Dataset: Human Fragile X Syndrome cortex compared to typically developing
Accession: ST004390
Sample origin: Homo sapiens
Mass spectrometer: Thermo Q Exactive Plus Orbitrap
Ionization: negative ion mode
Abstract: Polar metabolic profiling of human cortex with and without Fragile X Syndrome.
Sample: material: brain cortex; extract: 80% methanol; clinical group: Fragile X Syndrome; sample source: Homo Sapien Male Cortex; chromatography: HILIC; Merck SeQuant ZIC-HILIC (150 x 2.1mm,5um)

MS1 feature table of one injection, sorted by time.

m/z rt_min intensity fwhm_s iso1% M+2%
78.958 13.64 3.0e5 10 - -
145.051 13.67 1.5e5 4 - -
131.035 13.67 9.3e4 4 - -
435.045 13.67 6.2e4 18 - -
96.959 13.69 6.5e4 106 - -
187.119 13.69 4.0e4 20 - -
88.039 13.72 3.4e5 15 - -
121.040 13.72 1.4e5 12 - -
131.035 13.72 1.0e5 4 - -
196.928 13.72 4.0e4 79 - -
286.912 13.72 3.8e4 51 - -
210.931 13.74 3.6e4 45 - -
198.923 13.76 3.8e4 94 - -
78.958 13.79 2.9e5 9 - -
235.953 13.81 3.9e4 102 - -
74.992 13.84 1.6e5 131 - -
109.040 13.86 2.9e5 48 - -
136.051 13.86 1.1e5 9 - -
131.035 13.86 1.1e5 6 - -
121.051 13.86 9.9e4 39 - -
157.051 13.86 9.9e4 7 - -
175.062 13.86 7.1e4 35 - -
186.078 13.86 5.8e4 9 - -
172.062 13.86 5.3e4 7 - -
144.056 13.86 5.3e4 7 - -
198.078 13.86 4.9e4 6 - -
162.066 13.86 4.8e4 16 - -
93.008 13.86 4.7e4 7 - -
187.062 13.86 4.7e4 22 - -
119.024 13.86 4.6e4 6 - -
125.035 13.86 4.2e4 18 - -
173.046 13.86 4.1e4 6 - -
303.204 13.86 4.1e4 39 - -
146.035 13.86 3.8e4 6 - -
202.073 13.86 3.5e4 12 - -
94.992 13.91 1.5e5 10 - -
143.107 13.96 2.6e5 23 - -
123.044 13.96 2.1e5 117 - -
224.916 13.96 5.4e4 61 - -
116.927 14.01 2.4e5 18 - -
112.936 14.01 2.2e5 13 - -
131.035 14.01 7.1e4 6 - -
121.028 14.08 3.0e5 58 - -
310.902 14.08 4.6e4 118 - -
78.958 14.10 2.7e5 41 - -
143.107 14.10 2.3e5 6 - -
158.943 14.10 6.2e4 69 - -
192.919 14.13 4.1e4 63 - -
96.976 14.18 9.7e4 50 - -
131.035 14.18 8.5e4 7 - -
160.051 14.18 3.5e4 9 - -
114.018 14.18 3.2e4 20 - -
143.107 14.20 3.0e5 12 - -
128.034 14.25 2.8e5 99 - -
90.970 14.25 1.9e5 42 - -
94.992 14.25 1.6e5 16 - -
74.992 14.30 1.7e5 22 - -
131.035 14.30 1.2e5 6 - -
172.062 14.30 4.6e4 15 - -
93.008 14.30 3.9e4 16 - -
185.117 14.35 5.4e4 383 - -
121.051 14.37 8.1e4 7 - -
166.065 14.37 3.5e4 162 - -
144.110 14.40 3.2e4 95 - -
213.143 14.42 3.3e4 41 - -
114.055 14.47 1.8e5 50 - -
148.043 14.47 3.5e4 39 - -
90.970 14.49 2.0e5 16 - -
87.044 14.49 1.1e5 148 - -
121.028 14.52 3.0e5 38 - -
94.992 14.52 1.7e5 16 - -
254.982 14.52 1.5e5 20 - -
150.066 14.54 7.2e4 18 - -
127.050 14.54 3.4e4 19 - -
83.024 14.57 1.8e5 13 - -
110.035 14.57 6.4e4 23 - -
99.019 14.57 3.4e4 19 - -
131.035 14.59 5.4e4 4 - -
74.992 14.62 1.6e5 45 - -
196.935 14.62 4.1e4 31 - -
115.075 14.69 3.1e5 222 - -
123.044 14.69 1.9e5 22 - -
148.051 14.69 1.7e5 32 - -
91.029 14.69 1.5e5 35 - -
136.051 14.69 1.4e5 23 - -
121.051 14.69 1.3e5 20 - -
134.035 14.69 1.2e5 20 - -
92.024 14.69 1.1e5 32 - -
133.051 14.69 9.5e4 34 - -
105.045 14.69 9.4e4 56 - -
131.035 14.69 8.4e4 7 - -
175.062 14.69 8.2e4 32 - -
147.067 14.69 8.1e4 20 - -
107.024 14.69 6.8e4 23 - -
124.050 14.69 6.2e4 38 - -
125.035 14.69 5.3e4 38 - -
133.040 14.69 5.0e4 6 - -
93.008 14.69 4.7e4 19 - -
190.073 14.69 4.5e4 10 - -
177.077 14.69 4.3e4 12 - -
